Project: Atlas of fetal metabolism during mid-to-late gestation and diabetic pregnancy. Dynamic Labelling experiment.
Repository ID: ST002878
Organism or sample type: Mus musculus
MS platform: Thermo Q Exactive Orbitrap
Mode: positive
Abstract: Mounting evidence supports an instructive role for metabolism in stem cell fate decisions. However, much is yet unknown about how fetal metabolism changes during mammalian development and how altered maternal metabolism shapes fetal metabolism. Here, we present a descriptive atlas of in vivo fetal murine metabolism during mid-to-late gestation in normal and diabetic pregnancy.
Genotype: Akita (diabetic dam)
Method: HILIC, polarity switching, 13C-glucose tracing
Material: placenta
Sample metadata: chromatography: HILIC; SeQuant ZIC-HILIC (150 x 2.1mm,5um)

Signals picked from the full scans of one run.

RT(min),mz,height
12.65,213.184,2.3e3
12.70,206.151,2.4e4
12.70,375.901,3.2e3
12.70,292.875,3.1e3
12.70,97.040,2.8e3
12.70,186.185,2.6e3
12.70,227.200,2.6e3
12.70,309.164,2.6e3
12.82,112.076,1.0e4
12.82,97.076,2.9e3
12.88,294.205,2.6e3
12.93,147.106,2.4e4
12.93,147.117,1.6e4
12.93,385.027,1.4e4
12.93,130.090,1.3e4
12.93,147.120,1.2e4
12.93,354.998,6.5e3
12.93,389.010,4.3e3
12.93,187.096,3.5e3
12.93,232.040,3.4e3
12.93,354.209,3.3e3
12.93,170.091,3.1e3
12.93,571.089,3.0e3
12.93,388.252,3.0e3
12.93,202.646,2.9e3
12.93,162.108,2.8e3
12.99,231.068,8.2e4
12.99,359.162,5.5e4
12.99,185.068,2.7e4
12.99,207.050,2.6e4
12.99,112.076,2.2e4
12.99,527.250,2.2e4
12.99,399.155,2.1e4
12.99,101.107,1.9e4
12.99,184.090,1.8e4
12.99,402.163,1.8e4
12.99,85.084,1.7e4
12.99,337.032,1.6e4
12.99,465.126,1.5e4
12.99,311.034,1.4e4
12.99,363.045,1.1e4
12.99,445.163,8.3e3
12.99,247.042,8.2e3
12.99,152.068,7.2e3
12.99,423.181,7.1e3
12.99,479.120,7.0e3
12.99,417.121,6.8e3
12.99,189.081,6.8e3
12.99,212.077,6.3e3
12.99,481.014,5.5e3
12.99,273.067,5.4e3
12.99,289.052,5.4e3
12.99,425.019,5.3e3
12.99,285.068,5.2e3
12.99,249.034,5.1e3
12.99,126.055,4.6e3
12.99,185.153,4.5e3
12.99,307.050,4.5e3
12.99,129.091,4.4e3
12.99,424.144,4.3e3
12.99,207.091,4.2e3
12.99,225.089,4.2e3
12.99,310.309,4.1e3
12.99,183.137,3.8e3
12.99,85.065,3.6e3
12.99,292.034,3.3e3
12.99,523.084,3.2e3
12.99,81.045,2.7e3
13.04,147.106,2.6e4
13.04,297.040,2.5e4
13.04,128.070,2.1e4
13.04,212.081,1.5e4
13.04,214.646,1.4e4
13.04,131.083,1.1e4
13.04,403.003,1.0e4
13.04,220.132,6.0e3
13.04,111.092,5.6e3
13.04,505.118,5.0e3
13.04,212.127,4.9e3
13.04,375.136,4.4e3
13.04,442.995,3.9e3
13.04,198.123,3.3e3
13.04,255.231,2.4e3
13.09,143.039,8.2e4
13.09,95.061,4.2e4
13.09,502.996,1.1e4
13.09,333.016,5.8e3
13.09,289.027,4.6e3
13.09,212.061,4.5e3
13.09,313.013,4.5e3
13.09,153.065,3.7e3
13.09,212.164,3.4e3
13.09,215.102,3.3e3
13.09,275.257,2.4e3
13.09,114.128,2.3e3
13.15,203.150,3.7e3
13.15,110.105,3.5e3
13.15,172.169,3.0e3
13.15,99.092,3.0e3
13.15,138.091,2.9e3
13.15,236.080,2.8e3
13.15,139.086,2.5e3
13.21,335.156,4.9e3
13.21,112.118,3.6e3
13.26,157.122,3.4e3
13.26,243.935,3.3e3
13.26,200.128,2.8e3
13.32,369.248,1.1e4
13.32,119.085,5.6e3
13.32,246.921,3.4e3
13.32,153.102,3.3e3
13.37,185.128,9.9e3
13.37,316.187,3.4e3
13.37,186.221,2.9e3
13.42,179.128,3.3e4
13.42,174.123,1.1e4
13.42,156.138,4.1e3
13.42,162.075,3.6e3
13.48,357.248,2.9e4
13.48,260.170,5.0e3
13.48,219.982,4.9e3
13.48,173.136,4.5e3
13.48,274.993,4.0e3
13.48,187.107,3.4e3
13.48,202.885,3.4e3
13.48,186.185,3.0e3
13.48,103.087,3.0e3
13.54,175.109,5.6e4
13.54,175.125,4.3e4
13.54,157.108,2.4e4
13.54,175.107,2.1e4
13.54,175.131,1.4e4
13.54,219.108,1.3e4
13.54,160.901,5.1e3
13.54,332.184,4.7e3
13.54,117.074,4.4e3
13.54,99.044,4.1e3
13.54,137.071,3.9e3
13.54,185.117,3.7e3
13.54,74.023,3.7e3
13.54,173.092,3.5e3
13.54,264.888,3.4e3
13.59,197.100,6.5e4
13.59,130.097,6.2e4
13.59,234.917,4.5e4
13.59,219.082,3.9e4
13.59,386.205,3.6e4
13.59,70.065,1.7e4
13.59,179.089,1.2e4
13.59,114.102,1.2e4
13.59,226.903,9.9e3
13.59,112.108,8.6e3
13.59,290.883,7.0e3
13.59,241.064,7.0e3
13.59,213.074,6.4e3
13.59,253.095,5.8e3
13.59,259.074,4.7e3
13.59,184.888,4.3e3
13.59,163.038,4.1e3
13.59,221.016,3.9e3
13.59,354.208,3.5e3
13.65,362.021,4.9e3
13.65,70.064,3.7e3
13.65,356.890,3.6e3
13.65,195.137,3.3e3
13.70,116.070,8.1e4
13.70,304.898,1.3e4
13.70,266.913,9.7e3
13.70,296.050,8.0e3
13.70,104.079,5.4e3
13.70,235.169,5.3e3
13.70,380.872,5.0e3
13.70,357.987,4.0e3
13.70,97.076,3.0e3
13.76,104.114,1.9e4
13.76,104.099,1.1e4
13.76,104.122,9.4e3
13.76,104.091,8.4e3
13.76,104.192,6.5e3
13.76,322.865,2.9e3
13.81,105.104,7.1e4
13.81,326.880,6.5e3
13.81,444.845,5.4e3
13.81,317.995,4.7e3
13.81,303.902,4.3e3
13.81,96.045,3.6e3
13.81,382.845,3.0e3
13.87,104.112,5.4e4
13.87,104.103,3.9e4
13.87,274.909,2.6e4
13.87,104.118,2.4e4
13.87,104.096,2.3e4
13.87,318.937,1.4e4
13.87,340.880,1.3e4
13.87,148.096,1.0e4
13.87,278.902,1.0e4
13.87,382.875,9.6e3
13.87,113.109,6.1e3
13.87,184.919,5.5e3
13.87,182.084,5.3e3
